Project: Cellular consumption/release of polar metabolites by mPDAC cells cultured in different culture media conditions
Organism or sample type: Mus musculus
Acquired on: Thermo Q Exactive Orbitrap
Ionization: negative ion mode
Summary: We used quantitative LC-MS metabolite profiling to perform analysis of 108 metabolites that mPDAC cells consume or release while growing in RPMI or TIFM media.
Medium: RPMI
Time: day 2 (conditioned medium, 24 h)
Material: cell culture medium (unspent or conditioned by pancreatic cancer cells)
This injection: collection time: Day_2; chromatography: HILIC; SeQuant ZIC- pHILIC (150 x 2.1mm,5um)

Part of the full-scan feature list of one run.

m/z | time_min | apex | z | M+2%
205.834 | 3.70 | 5.9e4 | - | -
130.932 | 3.70 | 5.1e4 | - | -
203.836 | 3.70 | 4.9e4 | - | -
132.869 | 3.70 | 4.1e4 | - | -
114.903 | 3.70 | 2.6e4 | - | -
729.095 | 3.70 | 2.6e4 | - | -
198.867 | 3.70 | 2.5e4 | - | -
415.027 | 3.70 | 2.5e4 | - | -
375.034 | 3.72 | 9.9e4 | 1 | -
176.022 | 3.72 | 9.6e4 | 2 | -
242.015 | 3.72 | 8.0e4 | - | -
604.996 | 3.72 | 5.2e4 | 1 | -
159.507 | 3.72 | 3.6e4 | - | -
145.985 | 3.72 | 3.0e4 | - | -
131.036 | 3.72 | 2.4e4 | - | -
93.010 | 3.74 | 2.2e4 | - | -
206.050 | 3.76 | 3.7e4 | - | -
79.958 | 3.76 | 2.0e4 | - | -
865.158 | 3.76 | 2.0e4 | - | -
613.734 | 3.78 | 2.4e4 | - | -
423.934 | 3.78 | 1.9e4 | - | -
229.041 | 3.81 | 3.3e4 | - | -
159.503 | 3.81 | 3.1e4 | - | -
146.029 | 3.81 | 2.5e4 | - | -
638.003 | 3.81 | 2.4e4 | - | -
137.987 | 3.81 | 2.0e4 | - | -
90.019 | 3.83 | 2.1e4 | - | -
114.021 | 3.85 | 1.0e5 | - | -
125.901 | 3.85 | 5.2e4 | - | -
126.988 | 3.85 | 2.9e4 | - | -
334.995 | 3.85 | 2.0e4 | - | -
298.959 | 3.87 | 1.4e5 | - | -
176.040 | 3.87 | 4.6e4 | - | -
376.937 | 3.87 | 2.6e4 | - | -
176.897 | 3.87 | 1.9e4 | - | -
76.971 | 3.89 | 1.2e5 | - | -
141.925 | 3.89 | 3.2e4 | - | -
137.992 | 3.89 | 2.3e4 | - | -
189.070 | 3.91 | 2.2e4 | - | -
85.013 | 3.93 | 2.9e4 | - | -
